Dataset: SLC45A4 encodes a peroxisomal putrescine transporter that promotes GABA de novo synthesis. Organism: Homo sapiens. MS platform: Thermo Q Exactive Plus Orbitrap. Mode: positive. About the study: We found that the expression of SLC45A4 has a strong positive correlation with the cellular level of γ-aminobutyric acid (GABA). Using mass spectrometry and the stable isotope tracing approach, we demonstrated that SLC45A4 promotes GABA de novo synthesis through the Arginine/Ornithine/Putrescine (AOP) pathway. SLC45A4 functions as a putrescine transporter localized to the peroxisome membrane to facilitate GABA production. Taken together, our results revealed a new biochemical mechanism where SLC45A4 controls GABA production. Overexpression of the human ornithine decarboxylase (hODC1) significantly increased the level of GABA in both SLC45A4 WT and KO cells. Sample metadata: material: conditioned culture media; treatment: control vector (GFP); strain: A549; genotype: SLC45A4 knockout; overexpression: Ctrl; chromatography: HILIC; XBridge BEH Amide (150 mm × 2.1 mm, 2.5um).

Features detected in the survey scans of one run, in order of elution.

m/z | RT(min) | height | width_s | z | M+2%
203.068 | 9.64 | 2.0e5 | 40 | - | -
226.144 | 9.64 | 5.9e4 | 686 | - | -
101.060 | 9.64 | 5.1e4 | 395 | - | -
344.207 | 9.64 | 4.2e4 | 16 | - | -
287.110 | 9.64 | 3.9e4 | 5 | - | -
194.154 | 9.65 | 6.7e4 | 177 | - | -
181.134 | 9.66 | 4.5e4 | 93 | - | -
272.258 | 9.66 | 4.3e4 | 10 | - | -
215.053 | 9.66 | 4.1e4 | 10 | - | -
162.076 | 9.66 | 1.0e5 | 45 | - | -
213.160 | 9.66 | 4.7e4 | 275 | - | -
160.062 | 9.66 | 4.6e4 | 116 | - | -
183.077 | 9.66 | 4.2e4 | 23 | - | -
540.331 | 9.66 | 3.8e4 | 5 | - | -
253.079 | 9.68 | 5.9e4 | 9 | - | -
85.040 | 9.68 | 5.0e4 | 87 | - | -
230.139 | 9.68 | 4.2e4 | 113 | - | -
201.037 | 9.68 | 5.8e4 | 12 | - | -
256.154 | 9.68 | 4.7e4 | 32 | - | -
198.185 | 9.68 | 4.4e4 | 68 | - | -
126.066 | 9.69 | 5.7e4 | 143 | - | -
481.317 | 9.69 | 4.3e4 | 4 | - | -
182.139 | 9.69 | 4.2e4 | 17 | - | -
98.061 | 9.70 | 3.9e4 | 25 | - | -
271.079 | 9.72 | 5.5e4 | 61 | - | -
385.210 | 9.74 | 4.4e4 | 21 | - | -
175.108 | 9.74 | 4.4e4 | 37 | - | -
274.959 | 9.74 | 4.2e4 | 12 | - | -
209.078 | 9.75 | 4.4e4 | 47 | - | -
158.067 | 9.75 | 3.7e4 | 6 | - | -
203.151 | 9.75 | 4.6e4 | 10 | - | -
174.149 | 9.77 | 4.4e4 | 38 | - | -
302.196 | 9.77 | 3.8e4 | 22 | - | -
268.176 | 9.78 | 4.1e4 | 33 | - | -
200.201 | 9.78 | 4.0e4 | 8 | - | -
204.123 | 9.79 | 3.9e4 | 3 | - | -
178.072 | 9.79 | 3.8e4 | 13 | - | -
328.212 | 9.80 | 4.9e4 | 67 | - | -
114.067 | 9.80 | 4.3e4 | 58 | - | -
84.056 | 9.81 | 4.0e4 | 22 | - | -
650.396 | 9.82 | 3.8e4 | 3 | - | -
230.079 | 9.83 | 1.3e5 | 563 | - | -
259.115 | 9.83 | 3.8e4 | 43 | - | -
564.359 | 9.83 | 3.8e4 | 6 | - | -
244.227 | 9.88 | 3.8e4 | 28 | - | -
233.079 | 9.89 | 9.3e4 | 347 | - | -
186.995 | 9.89 | 4.1e4 | 12 | - | -
256.154 | 9.89 | 3.9e4 | 20 | - | -
248.170 | 9.89 | 3.7e4 | 17 | - | -
239.089 | 9.89 | 8.2e4 | 380 | - | -
584.356 | 9.90 | 3.9e4 | 5 | - | -
267.120 | 9.90 | 4.1e4 | 27 | - | -
279.074 | 9.90 | 4.1e4 | 10 | - | -
120.102 | 9.92 | 4.0e4 | 12 | - | -
203.934 | 9.93 | 6.5e4 | 63 | - | -
402.117 | 9.93 | 4.3e4 | 5 | - | -
157.083 | 9.93 | 4.1e4 | 40 | - | -
222.149 | 9.94 | 4.0e4 | 69 | - | -
133.983 | 9.98 | 3.7e4 | 7 | - | -
200.201 | 10.00 | 3.8e4 | 28 | - | -
157.080 | 10.01 | 5.9e4 | 87 | - | -
460.276 | 10.01 | 3.8e4 | 17 | - | -
172.058 | 10.02 | 5.7e4 | 216 | - | -
310.222 | 10.02 | 3.8e4 | 40 | - | -
227.128 | 10.03 | 3.9e4 | 21 | - | -
184.889 | 10.03 | 5.8e4 | 65 | - | -
245.099 | 10.03 | 3.7e4 | 18 | - | -
232.023 | 10.04 | 6.7e4 | 221 | - | -
185.165 | 10.06 | 3.7e4 | 31 | - | -
354.264 | 10.07 | 4.0e4 | 50 | - | -
163.983 | 10.09 | 4.3e4 | 53 | - | -
301.056 | 10.09 | 4.0e4 | 59 | - | -
268.175 | 10.11 | 4.0e4 | 41 | - | -
299.110 | 10.12 | 1.2e5 | 212 | - | -
481.317 | 10.12 | 4.6e4 | 31 | - | -
146.092 | 10.12 | 3.8e4 | 4 | - | -
158.097 | 10.14 | 3.9e4 | 39 | - | -
195.155 | 10.15 | 1.1e5 | 17 | - | -
230.989 | 10.15 | 1.1e5 | 61 | - | -
263.013 | 10.15 | 8.7e4 | 24 | - | -
296.100 | 10.15 | 6.4e4 | 210 | - | -
302.196 | 10.19 | 4.1e4 | 6 | - | -
366.139 | 10.19 | 5.7e4 | 178 | - | -
540.330 | 10.23 | 3.9e4 | 6 | - | -
107.967 | 10.24 | 7.7e4 | 215 | - | -
254.005 | 10.25 | 1.7e5 | 65 | - | -
182.978 | 10.25 | 1.6e5 | 60 | - | -
249.050 | 10.25 | 1.4e5 | 192 | - | -
264.060 | 10.26 | 7.8e4 | 227 | - | -
235.154 | 10.26 | 4.3e4 | 22 | - | -
174.149 | 10.27 | 3.8e4 | 28 | - | -
200.237 | 10.34 | 3.8e4 | 44 | - | -
302.196 | 10.35 | 3.7e4 | 13 | - | -
247.034 | 10.36 | 9.5e4 | 95 | - | -
224.164 | 10.41 | 3.9e4 | 13 | - | -
186.995 | 10.43 | 4.0e4 | 36 | - | -
214.983 | 10.44 | 4.6e4 | 58 | - | -
280.954 | 10.47 | 4.1e4 | 17 | - | -
207.018 | 10.49 | 3.8e4 | 17 | - | -
208.935 | 10.49 | 4.7e4 | 59 | - | -
128.107 | 10.49 | 3.8e4 | 8 | - | -
167.107 | 10.53 | 3.8e4 | 13 | - | -
338.108 | 10.56 | 4.6e4 | 63 | - | -
215.125 | 10.56 | 6.2e4 | 190 | - | -
105.043 | 10.57 | 4.3e4 | 68 | - | -
328.212 | 10.60 | 3.8e4 | 11 | - | -
183.113 | 10.61 | 3.7e4 | 4 | - | -
200.005 | 10.62 | 7.4e4 | 48 | - | -
302.196 | 10.62 | 4.0e4 | 11 | - | -
202.994 | 10.63 | 5.0e4 | 66 | - | -
392.287 | 10.63 | 4.1e4 | 7 | - | -
564.359 | 10.63 | 3.9e4 | 14 | - | -
310.222 | 10.65 | 4.4e4 | 13 | - | -
177.038 | 10.65 | 4.4e4 | 56 | - | -
151.087 | 10.65 | 4.2e4 | 2 | - | -
385.210 | 10.65 | 4.0e4 | 21 | - | -
115.123 | 10.66 | 4.4e4 | 214 | - | -
157.083 | 10.68 | 4.2e4 | 26 | - | -
392.287 | 10.68 | 4.0e4 | 3 | - | -
301.088 | 10.69 | 4.8e4 | 21 | - | -
157.974 | 10.69 | 4.3e4 | 24 | - | -
132.077 | 10.69 | 4.0e4 | 17 | - | -
393.298 | 10.70 | 5.5e4 | 338 | - | -
584.356 | 10.70 | 4.5e4 | 9 | - | -
318.264 | 10.70 | 3.9e4 | 38 | - | -
240.180 | 10.70 | 4.2e4 | 98 | - | -
650.396 | 10.70 | 3.8e4 | 2 | - | -
227.128 | 10.73 | 3.9e4 | 11 | - | -
181.061 | 10.74 | 9.5e4 | 28 | - | -
309.217 | 10.74 | 3.8e4 | 16 | - | -
181.216 | 10.74 | 8.9e4 | 26 | - | -
181.218 | 10.75 | 8.8e4 | 10 | - | -
460.276 | 10.75 | 4.8e4 | 27 | - | -
185.111 | 10.75 | 4.1e4 | 11 | - | -
380.255 | 10.75 | 4.0e4 | 2 | - | -
372.259 | 10.75 | 3.7e4 | 3 | - | -
293.116 | 10.76 | 5.3e4 | 16 | - | -
481.317 | 10.76 | 5.0e4 | 29 | - | -
222.149 | 10.76 | 3.8e4 | 2 | - | -
183.143 | 10.77 | 1.5e5 | 25 | - | -
399.178 | 10.77 | 8.1e4 | 66 | - | -
606.369 | 10.77 | 5.6e4 | 39 | - | -
383.252 | 10.77 | 4.7e4 | 13 | - | -
340.144 | 10.77 | 4.3e4 | 17 | - | -
173.129 | 10.77 | 4.3e4 | 123 | - | -
89.048 | 10.77 | 4.0e4 | 3 | - | -
392.287 | 10.77 | 3.7e4 | 6 | - | -
401.207 | 10.77 | 1.1e5 | 182 | - | -
164.112 | 10.77 | 1.1e5 | 26 | - | -
362.125 | 10.77 | 4.5e4 | 13 | - | -
259.116 | 10.78 | 6.8e4 | 34 | - | -
219.095 | 10.78 | 5.0e4 | 27 | - | -
224.186 | 10.78 | 4.9e4 | 224 | - | -
564.359 | 10.78 | 4.4e4 | 3 | - | -
338.108 | 10.78 | 4.2e4 | 30 | - | -
157.050 | 10.78 | 4.1e4 | 8 | - | -
148.110 | 10.78 | 4.1e4 | 14 | - | -
503.330 | 10.78 | 4.0e4 | 3 | - | -
183.113 | 10.78 | 4.0e4 | 13 | - | -
256.263 | 10.78 | 3.8e4 | 3 | - | -
323.080 | 10.78 | 3.8e4 | 7 | - | -
252.189 | 10.79 | 4.8e4 | 175 | - | -
298.150 | 10.79 | 4.5e4 | 8 | - | -
136.111 | 10.81 | 8.3e4 | 32 | - | -
132.077 | 10.81 | 4.8e4 | 60 | - | -
182.145 | 10.82 | 5.9e4 | 27 | - | -
197.101 | 10.82 | 1.0e5 | 29 | - | -
202.118 | 10.82 | 5.2e4 | 19 | - | -
120.095 | 10.82 | 3.9e4 | 13 | - | -
112.087 | 10.83 | 9.0e4 | 34 | - | -
84.045 | 10.83 | 4.0e4 | 14 | - | -
160.097 | 10.83 | 4.0e4 | 8 | - | -
131.101 | 10.83 | 3.9e4 | 9 | - | -
89.090 | 10.84 | 6.2e4 | 45 | - | -
129.114 | 10.85 | 6.9e4 | 26 | - | -
159.113 | 10.85 | 4.8e4 | 237 | - | -
133.112 | 10.85 | 4.6e4 | 23 | - | -
540.330 | 10.85 | 3.9e4 | 5 | - | -
150.125 | 10.85 | 1.9e5 | 31 | - | -
177.108 | 10.85 | 5.3e4 | 31 | - | -
98.060 | 10.85 | 3.9e4 | 14 | - | -
120.066 | 10.86 | 3.9e4 | 24 | - | -
361.271 | 10.86 | 6.4e4 | 19 | - | -
176.116 | 10.86 | 5.7e4 | 19 | - | -
303.046 | 10.87 | 1.2e5 | 30 | - | -
343.039 | 10.87 | 6.1e4 | 26 | - | -
584.357 | 10.87 | 4.3e4 | 3 | - | -
174.149 | 10.87 | 4.3e4 | 29 | - | -
628.382 | 10.87 | 4.1e4 | 6 | - | -
153.125 | 10.87 | 1.7e5 | 30 | - | -
131.111 | 10.87 | 1.1e5 | 24 | - | -
188.092 | 10.87 | 4.4e4 | 5 | - | -
197.127 | 10.87 | 4.0e4 | 11 | - | -
133.099 | 10.88 | 1.5e5 | 21 | - | -
180.107 | 10.88 | 1.1e5 | 32 | - | -
158.096 | 10.88 | 3.8e4 | 7 | - | -
179.123 | 10.89 | 2.0e5 | 31 | - | -
240.131 | 10.89 | 3.8e4 | 13 | - | -
84.056 | 10.90 | 4.3e4 | 31 | - | -
564.359 | 10.90 | 3.7e4 | 5 | - | -
225.196 | 10.90 | 3.7e4 | 6 | - | -
85.040 | 10.91 | 4.0e4 | 9 | - | -
200.237 | 10.92 | 3.7e4 | 21 | - | -
540.330 | 10.93 | 4.6e4 | 4 | - | -
130.123 | 10.93 | 3.9e4 | 2 | - | -
146.092 | 10.94 | 6.8e4 | 50 | - | -
481.317 | 10.94 | 4.8e4 | 17 | - | -
132.066 | 10.94 | 4.0e4 | 20 | - | -
197.127 | 10.95 | 3.8e4 | 7 | - | -
183.076 | 10.95 | 3.7e4 | 3 | - | -
301.098 | 10.97 | 7.2e4 | 32 | - | -
151.087 | 10.97 | 3.7e4 | 2 | - | -
503.330 | 10.98 | 3.7e4 | 4 | - | -
256.263 | 10.98 | 4.2e4 | 8 | - | -
271.079 | 10.98 | 4.0e4 | 5 | - | -
160.097 | 10.98 | 3.8e4 | 4 | - | -
309.217 | 10.98 | 3.8e4 | 5 | - | -
97.065 | 10.98 | 3.8e4 | 3 | - | -
584.356 | 10.99 | 4.7e4 | 6 | - | -
298.150 | 10.99 | 4.2e4 | 8 | - | -
650.395 | 10.99 | 4.1e4 | 12 | - | -
317.208 | 10.99 | 4.0e4 | 3 | - | -
392.287 | 10.99 | 3.7e4 | 9 | - | -
131.056 | 10.99 | 3.9e4 | 7 | - | -
404.249 | 11.01 | 4.9e4 | 21 | - | -
207.123 | 11.01 | 3.9e4 | 29 | - | -
181.170 | 11.02 | 9.0e4 | 294 | - | -
227.128 | 11.02 | 3.7e4 | 11 | - | -
328.211 | 11.03 | 4.5e4 | 9 | - | -
158.097 | 11.04 | 4.0e4 | 29 | - | -
200.201 | 11.05 | 3.9e4 | 5 | - | -
335.181 | 11.05 | 5.4e4 | 181 | - | -
198.185 | 11.07 | 4.0e4 | 12 | - | -
402.117 | 11.07 | 3.7e4 | 9 | - | -
256.154 | 11.09 | 4.7e4 | 5 | - | -
540.330 | 11.09 | 4.0e4 | 8 | - | -
310.222 | 11.11 | 4.2e4 | 20 | - | -
151.087 | 11.11 | 3.8e4 | 2 | - | -
271.079 | 11.16 | 3.7e4 | 4 | - | -
138.129 | 11.19 | 2.0e5 | 41 | - | -
268.176 | 11.19 | 4.0e4 | 23 | - | -
121.102 | 11.20 | 8.7e4 | 39 | - | -
540.330 | 11.20 | 4.7e4 | 9 | - | -
584.356 | 11.20 | 4.3e4 | 15 | - | -
350.327 | 11.20 | 3.9e4 | 4 | - | -
121.124 | 11.20 | 2.0e5 | 40 | - | -
240.131 | 11.22 | 3.9e4 | 7 | - | -
402.117 | 11.22 | 3.7e4 | 6 | - | -
564.359 | 11.22 | 3.8e4 | 23 | - | -
278.211 | 11.22 | 3.8e4 | 24 | - | -
120.104 | 11.25 | 6.5e4 | 29 | - | -
650.396 | 11.25 | 3.9e4 | 2 | - | -
76.103 | 11.30 | 6.5e4 | 38 | - | -
114.067 | 11.32 | 4.0e4 | 15 | - | -
120.066 | 11.32 | 3.9e4 | 52 | - | -
140.141 | 11.33 | 7.4e4 | 33 | - | -
188.092 | 11.34 | 3.9e4 | 8 | - | -
131.082 | 11.36 | 3.9e4 | 16 | - | -
318.264 | 11.37 | 4.1e4 | 34 | - | -
402.117 | 11.37 | 4.0e4 | 3 | - | -
123.112 | 11.38 | 4.1e4 | 26 | - | -
97.065 | 11.38 | 3.9e4 | 8 | - | -
85.040 | 11.39 | 3.8e4 | 37 | - | -
179.128 | 11.39 | 3.8e4 | 3 | - | -
240.131 | 11.41 | 4.6e4 | 5 | - | -
302.196 | 11.42 | 4.0e4 | 17 | - | -
309.217 | 11.42 | 4.0e4 | 12 | - | -
268.176 | 11.42 | 4.1e4 | 60 | - | -
628.383 | 11.43 | 4.4e4 | 4 | - | -
354.264 | 11.43 | 3.9e4 | 45 | - | -
235.154 | 11.43 | 3.7e4 | 3 | - | -
584.357 | 11.44 | 3.7e4 | 10 | - | -
91.114 | 11.46 | 4.2e4 | 42 | - | -
310.222 | 11.48 | 4.0e4 | 15 | - | -
148.116 | 11.50 | 1.1e5 | 29 | - | -
628.383 | 11.51 | 3.8e4 | 4 | - | -
99.092 | 11.53 | 9.0e4 | 42 | - | -
385.090 | 11.53 | 6.9e4 | 201 | - | -
169.094 | 11.53 | 5.8e4 | 26 | - | -
158.097 | 11.53 | 4.0e4 | 11 | - | -
191.077 | 11.54 | 7.2e4 | 29 | - | -
248.170 | 11.54 | 3.9e4 | 26 | - | -
157.050 | 11.54 | 4.8e4 | 88 | - | -
143.082 | 11.54 | 3.8e4 | 19 | - | -
402.117 | 11.55 | 4.1e4 | 16 | - | -
160.062 | 11.57 | 4.1e4 | 32 | - | -
160.097 | 11.57 | 3.9e4 | 41 | - | -
198.185 | 11.57 | 3.8e4 | 30 | - | -
131.082 | 11.58 | 3.9e4 | 13 | - | -
154.123 | 11.58 | 3.7e4 | 14 | - | -
105.043 | 11.58 | 5.1e4 | 144 | - | -
120.104 | 11.58 | 4.6e4 | 14 | - | -
207.123 | 11.58 | 3.9e4 | 15 | - | -
179.118 | 11.58 | 3.7e4 | 15 | - | -
256.154 | 11.60 | 4.2e4 | 46 | - | -
153.103 | 11.65 | 4.7e4 | 60 | - | -
310.222 | 11.65 | 4.3e4 | 16 | - | -
309.217 | 11.65 | 3.8e4 | 6 | - | -
256.263 | 11.65 | 3.7e4 | 14 | - | -
650.396 | 11.65 | 3.7e4 | 14 | - | -
128.071 | 11.65 | 1.0e5 | 68 | - | -
225.196 | 11.67 | 4.1e4 | 15 | - | -
222.170 | 11.67 | 3.9e4 | 41 | - | -
354.264 | 11.68 | 3.7e4 | 11 | - | -
206.129 | 11.69 | 4.0e4 | 83 | - | -
134.118 | 11.70 | 3.8e4 | 13 | - | -
584.356 | 11.71 | 4.1e4 | 3 | - | -
309.217 | 11.71 | 3.8e4 | 15 | - | -
460.276 | 11.71 | 3.7e4 | 28 | - | -
243.064 | 11.71 | 3.8e4 | 6 | - | -
146.092 | 11.73 | 3.7e4 | 3 | - | -
385.210 | 11.77 | 3.7e4 | 3 | - | -
244.264 | 11.79 | 4.1e4 | 14 | - | -
256.263 | 11.79 | 3.8e4 | 38 | - | -
200.237 | 11.81 | 4.1e4 | 48 | - | -
198.113 | 11.81 | 4.1e4 | 39 | - | -
227.128 | 11.84 | 3.9e4 | 9 | - | -
564.360 | 11.84 | 3.8e4 | 9 | - | -
245.099 | 11.86 | 3.9e4 | 14 | - | -
402.117 | 11.86 | 3.9e4 | 38 | - | -
338.108 | 11.86 | 4.2e4 | 78 | - | -
584.356 | 11.87 | 4.0e4 | 23 | - | -
540.330 | 11.92 | 4.0e4 | 3 | - | -
155.076 | 11.93 | 3.7e4 | 5 | - | -
650.396 | 11.94 | 4.0e4 | 12 | - | -
301.056 | 11.99 | 3.8e4 | 34 | - | -
184.073 | 12.00 | 1.0e5 | 50 | - | -
354.264 | 12.01 | 4.3e4 | 52 | - | -
328.212 | 12.02 | 4.0e4 | 48 | - | -
210.113 | 12.02 | 4.0e4 | 14 | - | -
131.056 | 12.02 | 3.8e4 | 21 | - | -
317.208 | 12.02 | 3.7e4 | 11 | - | -
310.222 | 12.04 | 4.3e4 | 40 | - | -
183.113 | 12.05 | 3.8e4 | 5 | - | -
163.983 | 12.07 | 4.0e4 | 73 | - | -
225.196 | 12.07 | 3.7e4 | 25 | - | -
564.360 | 12.08 | 4.1e4 | 8 | - | -
503.330 | 12.09 | 3.8e4 | 4 | - | -
481.317 | 12.12 | 4.4e4 | 58 | - | -
160.062 | 12.23 | 4.0e4 | 42 | - | -
160.097 | 12.23 | 3.7e4 | 29 | - | -
214.984 | 12.26 | 4.0e4 | 75 | - | -
194.147 | 12.26 | 5.2e4 | 400 | - | -
120.066 | 12.28 | 4.0e4 | 22 | - | -
197.968 | 12.31 | 5.8e4 | 284 | - | -
198.185 | 12.31 | 3.9e4 | 45 | - | -
174.149 | 12.32 | 4.3e4 | 52 | - | -
173.078 | 12.35 | 1.7e5 | 195 | - | -
256.154 | 12.35 | 3.8e4 | 11 | - | -
540.330 | 12.40 | 4.4e4 | 9 | - | -
157.050 | 12.40 | 4.0e4 | 12 | - | -
84.056 | 12.43 | 3.7e4 | 6 | - | -
302.196 | 12.48 | 4.0e4 | 11 | - | -
606.369 | 12.49 | 7.1e4 | 25 | - | -
451.288 | 12.49 | 4.0e4 | 5 | - | -
309.217 | 12.49 | 4.3e4 | 30 | - | -
429.275 | 12.49 | 4.1e4 | 10 | - | -
584.356 | 12.52 | 5.5e4 | 34 | - | -
650.396 | 12.52 | 4.5e4 | 24 | - | -
183.113 | 12.52 | 3.9e4 | 6 | - | -
253.044 | 12.52 | 6.5e4 | 148 | - | -
337.899 | 12.52 | 6.1e4 | 41 | - | -
197.128 | 12.52 | 4.3e4 | 18 | - | -
371.252 | 12.52 | 3.9e4 | 6 | - | -
225.196 | 12.53 | 4.0e4 | 6 | - | -
202.994 | 12.53 | 4.0e4 | 33 | - | -
143.082 | 12.53 | 3.8e4 | 20 | - | -
540.330 | 12.54 | 4.8e4 | 7 | - | -
120.066 | 12.54 | 4.2e4 | 6 | - | -
724.469 | 12.54 | 3.7e4 | 10 | - | -
628.383 | 12.56 | 4.0e4 | 25 | - | -
261.131 | 12.60 | 3.8e4 | 4 | - | -
220.044 | 12.61 | 4.5e4 | 100 | - | -
429.275 | 12.61 | 4.2e4 | 4 | - | -
268.175 | 12.61 | 3.8e4 | 7 | - | -
328.212 | 12.61 | 3.8e4 | 4 | - | -
451.288 | 12.62 | 4.5e4 | 4 | - | -
564.359 | 12.62 | 4.2e4 | 34 | - | -
248.170 | 12.62 | 4.0e4 | 57 | - | -
724.468 | 12.64 | 4.0e4 | 4 | - | -
204.123 | 12.65 | 3.7e4 | 5 | - | -
370.244 | 12.66 | 4.2e4 | 24 | - | -
94.066 | 12.66 | 3.8e4 | 11 | - | -
540.330 | 12.67 | 4.2e4 | 9 | - | -
205.033 | 12.68 | 5.7e4 | 212 | - | -
233.100 | 12.69 | 7.1e4 | 134 | - | -
318.264 | 12.69 | 4.5e4 | 105 | - | -
133.983 | 12.70 | 4.4e4 | 58 | - | -
112.076 | 12.70 | 3.9e4 | 28 | - | -
173.129 | 12.71 | 4.9e4 | 112 | - | -
446.260 | 12.71 | 4.1e4 | 21 | - | -
113.054 | 12.71 | 3.8e4 | 20 | - | -
151.087 | 12.72 | 3.8e4 | 5 | - | -
182.139 | 12.73 | 4.3e4 | 44 | - | -
371.252 | 12.73 | 4.1e4 | 3 | - | -
317.209 | 12.73 | 4.1e4 | 28 | - | -
174.149 | 12.73 | 3.8e4 | 4 | - | -
268.176 | 12.73 | 3.8e4 | 17 | - | -
433.284 | 12.73 | 3.8e4 | 6 | - | -
244.166 | 12.73 | 4.1e4 | 46 | - | -
